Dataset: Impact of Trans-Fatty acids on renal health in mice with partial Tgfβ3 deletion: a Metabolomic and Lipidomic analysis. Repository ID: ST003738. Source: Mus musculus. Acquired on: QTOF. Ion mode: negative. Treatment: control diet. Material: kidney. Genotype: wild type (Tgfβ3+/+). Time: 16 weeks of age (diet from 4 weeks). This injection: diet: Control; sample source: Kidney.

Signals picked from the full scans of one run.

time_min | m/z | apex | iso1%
0.70 | 203.103 | 1.7e3 | -
0.70 | 244.983 | 1.6e3 | -
0.72 | 164.071 | 3.6e3 | -
0.72 | 383.111 | 3.3e3 | -
0.72 | 304.063 | 3.2e3 | -
0.72 | 140.035 | 3.1e3 | -
0.72 | 204.005 | 2.8e3 | -
0.72 | 129.019 | 2.8e3 | -
0.72 | 150.042 | 2.6e3 | -
0.72 | 477.994 | 2.5e3 | -
0.72 | 208.985 | 2.1e3 | -
0.72 | 243.958 | 2.1e3 | -
0.72 | 116.035 | 1.9e3 | -
0.72 | 98.007 | 1.6e3 | -
0.72 | 257.935 | 1.6e3 | -
0.72 | 493.967 | 1.5e3 | -
0.72 | 178.018 | 1.0e3 | -
0.73 | 85.030 | 3.8e3 | -
0.73 | 269.079 | 3.5e3 | -
0.73 | 140.011 | 3.2e3 | -
0.73 | 368.077 | 3.0e3 | -
0.73 | 253.052 | 2.9e3 | -
0.73 | 79.958 | 2.7e3 | -
0.73 | 103.004 | 2.5e3 | -
0.73 | 126.905 | 2.4e3 | -
0.73 | 503.004 | 2.3e3 | -
0.73 | 190.944 | 2.2e3 | -
0.73 | 379.086 | 1.8e3 | -
0.73 | 369.099 | 1.6e3 | -
0.73 | 177.041 | 1.6e3 | -
0.73 | 488.005 | 1.5e3 | -
0.73 | 280.041 | 1.3e3 | -
0.73 | 96.922 | 1.2e3 | -
0.75 | 411.108 | 3.4e3 | -
0.75 | 108.902 | 3.0e3 | -
0.75 | 418.028 | 2.9e3 | -
0.75 | 523.042 | 2.8e3 | -
0.75 | 95.014 | 2.4e3 | -
0.75 | 409.061 | 2.3e3 | -
0.75 | 317.900 | 2.0e3 | -
0.75 | 375.132 | 2.0e3 | -
0.75 | 484.042 | 1.9e3 | -
0.75 | 249.879 | 1.8e3 | -
0.75 | 324.094 | 1.5e3 | -
0.75 | 185.994 | 1.3e3 | -
0.75 | 308.099 | 1.0e3 | -
0.77 | 313.100 | 3.6e3 | -
0.77 | 94.981 | 3.1e3 | -
0.77 | 277.074 | 2.9e3 | -
0.77 | 436.007 | 2.9e3 | -
0.77 | 212.002 | 2.6e3 | -
0.77 | 205.840 | 2.3e3 | -
0.77 | 347.993 | 2.3e3 | -
0.77 | 294.069 | 2.1e3 | -
0.77 | 315.096 | 1.8e3 | -
0.77 | 207.837 | 1.8e3 | -
0.77 | 295.003 | 1.7e3 | -
0.77 | 403.149 | 1.1e3 | -
0.77 | 291.006 | 1.1e3 | -
0.77 | 146.869 | 1.0e3 | -
0.78 | 309.887 | 3.0e3 | -
0.78 | 376.067 | 2.7e3 | -
0.78 | 181.838 | 2.3e3 | -
0.78 | 442.125 | 2.2e3 | -
0.78 | 202.878 | 2.1e3 | -
0.78 | 178.051 | 2.0e3 | -
0.78 | 236.021 | 1.8e3 | -
0.78 | 282.931 | 1.7e3 | -
0.78 | 283.937 | 1.4e3 | -
0.78 | 333.060 | 1.4e3 | -
0.78 | 345.864 | 1.3e3 | -
0.78 | 397.904 | 1.3e3 | -
0.78 | 338.109 | 1.2e3 | -
0.78 | 237.080 | 1.1e3 | -
0.80 | 148.909 | 3.7e3 | -
0.80 | 288.877 | 3.6e3 | -
0.80 | 290.874 | 3.6e3 | -
0.80 | 149.898 | 3.3e3 | -
0.80 | 512.269 | 3.3e3 | 37
0.80 | 187.098 | 2.8e3 | -
0.80 | 308.850 | 2.7e3 | -
0.80 | 170.870 | 2.6e3 | -
0.80 | 311.884 | 2.6e3 | -
0.80 | 274.916 | 2.5e3 | -
0.80 | 144.872 | 2.4e3 | -
0.80 | 146.983 | 2.3e3 | -
0.80 | 310.847 | 2.3e3 | -
0.80 | 168.872 | 2.3e3 | -
0.80 | 142.876 | 2.2e3 | -
0.80 | 120.899 | 2.1e3 | -
0.80 | 275.909 | 2.0e3 | -
0.80 | 200.863 | 2.0e3 | -
0.80 | 217.885 | 1.9e3 | -
0.80 | 183.880 | 1.9e3 | -
0.80 | 362.935 | 1.8e3 | -
0.80 | 217.053 | 1.8e3 | -
0.80 | 244.084 | 1.6e3 | -
0.80 | 156.893 | 1.6e3 | -
0.80 | 166.865 | 1.6e3 | -
0.80 | 150.907 | 1.6e3 | -
